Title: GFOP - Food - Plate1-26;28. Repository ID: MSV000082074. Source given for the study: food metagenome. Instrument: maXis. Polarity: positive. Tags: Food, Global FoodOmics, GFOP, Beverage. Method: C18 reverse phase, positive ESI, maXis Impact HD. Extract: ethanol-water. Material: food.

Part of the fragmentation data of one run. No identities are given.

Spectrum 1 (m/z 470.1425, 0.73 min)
strong (>30%): 181.0715
medium (5-30%): 138.0658 182.0748 255.0388 273.0499 289.1245 297.0476 399.0835 417.0941 418.0976

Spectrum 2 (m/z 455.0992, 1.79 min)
strong (>30%): 139.0380
medium (5-30%): 123.0419 140.0429 147.0475 206.0801 207.0631 227.0213 291.0848 347.0435 365.0538

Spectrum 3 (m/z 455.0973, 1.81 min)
strong (>30%): 123.0431 139.0386
medium (5-30%): 136.0760 140.0375 147.0425 165.0544 178.0853 207.0653 291.0848
weak (<5%): 161.0560

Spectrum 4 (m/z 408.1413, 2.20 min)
strong (>30%): 217.0688 232.0711 241.0764
medium (5-30%): 144.0360 166.0452 175.0487 204.0616 235.0778 287.0679 320.1052

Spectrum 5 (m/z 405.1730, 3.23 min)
strong (>30%): 405.1739
medium (5-30%): 120.0797 166.0856 230.1369
weak (<5%): 129.0651 164.1047 167.0825 192.1037 277.1164 323.1942

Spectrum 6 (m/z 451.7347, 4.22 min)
strong (>30%): 120.0803 188.0691
medium (5-30%): 121.0849 166.0863 169.0971 184.0719 205.0966 211.1441 219.1488 270.1068

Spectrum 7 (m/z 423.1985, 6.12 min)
strong (>30%): 423.2009
medium (5-30%): 203.0550 251.1267 365.1058

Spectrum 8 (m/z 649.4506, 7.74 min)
strong (>30%): 649.4501
medium (5-30%): 184.0724
weak (<5%): 89.0601 124.9994 133.0862 185.0760 299.1076 346.2769 461.2931 550.3394

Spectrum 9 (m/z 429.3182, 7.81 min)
strong (>30%): 429.3197
medium (5-30%): 133.0619 261.0294 270.3086

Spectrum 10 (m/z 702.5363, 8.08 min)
strong (>30%): 89.0603 133.0854 177.1110 184.0743 365.1057 503.3091
medium (5-30%): 221.1388 283.2627 504.3078 702.5353

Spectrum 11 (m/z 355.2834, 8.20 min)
strong (>30%): 355.2830
medium (5-30%): 184.0722 282.3145 338.3793

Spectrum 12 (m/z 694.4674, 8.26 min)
strong (>30%): 184.0728
medium (5-30%): 91.0396 185.0764 413.1831 521.3192

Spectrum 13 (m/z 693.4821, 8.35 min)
strong (>30%): 184.0729
medium (5-30%): 185.0765 693.4783
weak (<5%): 365.1058 413.1804 521.3125 690.4359 691.4285

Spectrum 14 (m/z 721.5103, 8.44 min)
strong (>30%): 721.5075
medium (5-30%): 184.0726 365.1024
weak (<5%): 577.5126

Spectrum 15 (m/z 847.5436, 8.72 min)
strong (>30%): 847.5392
medium (5-30%): 184.0714 283.2621 365.1051 659.6054
weak (<5%): 133.0876 185.0766 284.2630 337.2709 660.5933

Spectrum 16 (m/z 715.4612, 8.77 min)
strong (>30%): 184.0722 715.4598
medium (5-30%): 365.1080
weak (<5%): 185.0763

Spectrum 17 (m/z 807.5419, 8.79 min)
strong (>30%): 807.5436
medium (5-30%): 184.0724 283.2666 365.1043 626.5839 750.5804
weak (<5%): 284.2634 627.5990 751.5801 805.5116

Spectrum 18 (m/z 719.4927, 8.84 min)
strong (>30%): 719.4946
medium (5-30%): 184.0732 365.1025
weak (<5%): 283.2602 284.2694 577.5245 716.4608

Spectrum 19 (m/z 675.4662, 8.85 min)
strong (>30%): 675.4666
medium (5-30%): 184.0725
weak (<5%): 284.2691 365.0981

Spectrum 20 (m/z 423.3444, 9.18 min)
strong (>30%): 423.3442
medium (5-30%): 185.0403 203.0510 365.1064
weak (<5%): 366.1086

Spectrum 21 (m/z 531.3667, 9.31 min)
strong (>30%): 531.3672
medium (5-30%): 119.0864 195.0985 251.1238 365.1006 528.1639 529.4046
weak (<5%): 203.0511 337.2741

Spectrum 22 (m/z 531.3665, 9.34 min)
strong (>30%): 531.3666
medium (5-30%): 203.0519 365.1073 529.3400

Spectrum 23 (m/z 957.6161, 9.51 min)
strong (>30%): 337.2727 353.2686 615.4971
medium (5-30%): 261.2203 279.2328 335.2582 338.2761 354.2713 616.5010 777.5527

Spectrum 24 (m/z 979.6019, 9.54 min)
strong (>30%): 979.5975
medium (5-30%): 365.1013
weak (<5%): 337.2744 338.2753 353.2683 354.2708 409.3307 616.5022 683.3583 699.3508

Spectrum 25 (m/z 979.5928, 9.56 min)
strong (>30%): 979.5989
medium (5-30%): 365.1068
weak (<5%): 282.2800 699.3584

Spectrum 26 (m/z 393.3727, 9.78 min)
strong (>30%): 109.1005 184.0717
medium (5-30%): 81.0713 110.1041 125.0008 149.0210 236.2367 264.2675 265.2719
weak (<5%): 123.1150

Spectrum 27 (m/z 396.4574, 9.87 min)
strong (>30%): 184.0715 396.4566
medium (5-30%): 124.9993 236.2361 264.2667
weak (<5%): 185.0798

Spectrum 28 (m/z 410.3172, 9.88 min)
strong (>30%): 151.0753
medium (5-30%): 81.0721 150.0628 165.0921 177.0926 184.0737 189.0913 191.1056 203.1045 408.4532

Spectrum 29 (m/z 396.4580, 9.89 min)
strong (>30%): 184.0720 396.4575
medium (5-30%): 124.9978 236.2375 264.2681 265.2715
weak (<5%): 185.0770 237.2423 250.2512 270.3131

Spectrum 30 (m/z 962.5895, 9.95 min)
strong (>30%): 962.5903
medium (5-30%): 681.3470 683.3625
weak (<5%): 335.2573 337.2754 338.2766 365.1052 682.3477 684.3546

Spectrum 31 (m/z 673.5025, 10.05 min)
strong (>30%): 184.0722 671.4871 673.4999
medium (5-30%): 185.0770 365.1028 670.4510
weak (<5%): 337.2425

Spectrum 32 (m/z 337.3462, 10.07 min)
strong (>30%): 85.1007 95.0862 109.1006 123.1154 267.2693 337.3503
medium (5-30%): 83.0867 95.0548

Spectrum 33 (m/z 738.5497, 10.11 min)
strong (>30%): 738.5504
medium (5-30%): 597.4880
weak (<5%): 260.2372 262.2523 306.2814 308.2925 542.4877 560.5062 598.4914 599.4971

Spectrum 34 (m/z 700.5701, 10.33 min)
strong (>30%): 184.0732 282.2801 365.1067 520.5115 521.5148 538.5206
medium (5-30%): 256.2636 300.2907 502.4994 539.5185

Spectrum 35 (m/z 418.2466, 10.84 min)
strong (>30%): 151.0750
medium (5-30%): 150.0670 152.0803 177.0920 191.1057 416.3621
weak (<5%): 123.0800 164.0836 192.1055 243.0143

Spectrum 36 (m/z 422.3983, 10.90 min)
strong (>30%): 203.0515 365.1062
medium (5-30%): 185.0412 366.1102 422.3936

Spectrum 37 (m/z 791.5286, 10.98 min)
strong (>30%): 791.5273
medium (5-30%): 184.0722 365.1036 535.2871 789.5405
weak (<5%): 507.3006 509.3098 511.2921 536.2929 615.4982

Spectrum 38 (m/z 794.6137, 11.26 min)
strong (>30%): 794.6120
weak (<5%): 184.0738

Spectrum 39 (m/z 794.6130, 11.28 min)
strong (>30%): 794.6119
weak (<5%): 365.1070

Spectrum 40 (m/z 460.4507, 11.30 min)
strong (>30%): 460.4518
medium (5-30%): 121.0988 236.2024 280.2970 292.2995 293.3054 294.2848
weak (<5%): 148.1081 292.2739 308.3044

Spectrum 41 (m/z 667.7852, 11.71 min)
strong (>30%): 667.7880
medium (5-30%): 365.1053 664.5637 665.5662
weak (<5%): 452.7970 511.3272 651.4394 651.7738

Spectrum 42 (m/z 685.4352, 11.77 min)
strong (>30%): 685.4360
weak (<5%): 685.2480

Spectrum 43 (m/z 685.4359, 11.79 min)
strong (>30%): 685.4362

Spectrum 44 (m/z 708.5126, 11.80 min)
strong (>30%): 365.1055 495.2654 551.3284 552.3321 607.3919 608.3936 663.4539 664.4581
medium (5-30%): 439.2051 496.2704

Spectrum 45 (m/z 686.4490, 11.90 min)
strong (>30%): 686.4488
weak (<5%): 365.1052 533.3372 671.4512

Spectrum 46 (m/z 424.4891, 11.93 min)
strong (>30%): 424.4883
medium (5-30%): 185.0417 203.0516 365.1074

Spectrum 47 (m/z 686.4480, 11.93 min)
strong (>30%): 686.4504
medium (5-30%): 615.5040 671.1160

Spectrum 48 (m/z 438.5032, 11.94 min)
strong (>30%): 438.5040
medium (5-30%): 436.4876

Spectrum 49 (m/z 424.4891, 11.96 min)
strong (>30%): 424.4864
medium (5-30%): 185.0422 203.0529 365.1067

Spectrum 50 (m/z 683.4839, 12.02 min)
strong (>30%): 615.4964 616.5017
medium (5-30%): 90.9782 617.4865

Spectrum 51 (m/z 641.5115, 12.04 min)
strong (>30%): 641.5146
medium (5-30%): 639.4090

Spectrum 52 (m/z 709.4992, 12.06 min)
strong (>30%): 365.1045 641.5129 642.5154
medium (5-30%): 366.1087 643.5132 705.8090 706.1439 706.4734
weak (<5%): 90.9775 641.4391

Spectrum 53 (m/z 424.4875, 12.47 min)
strong (>30%): 424.4879
medium (5-30%): 203.0509 365.1068

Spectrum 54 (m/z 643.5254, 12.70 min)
strong (>30%): 643.5273
medium (5-30%): 643.4233

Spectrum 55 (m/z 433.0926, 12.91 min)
strong (>30%): 203.0507 365.1041
medium (5-30%): 185.0404 267.0418 366.1076
weak (<5%): 204.0535 367.1085

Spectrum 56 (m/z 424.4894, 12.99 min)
strong (>30%): 424.4872
medium (5-30%): 203.0502 365.1046
weak (<5%): 185.0431

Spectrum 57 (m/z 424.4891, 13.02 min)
strong (>30%): 365.1043 424.4875
medium (5-30%): 185.0424 203.0514 366.1098

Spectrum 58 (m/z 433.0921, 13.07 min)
strong (>30%): 203.0524 365.1046
medium (5-30%): 185.0403 267.0454 366.1090
weak (<5%): 204.0542 367.1085

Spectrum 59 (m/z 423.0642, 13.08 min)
strong (>30%): 203.0515 365.1054
medium (5-30%): 185.0431 366.1108
weak (<5%): 186.2247 204.0592
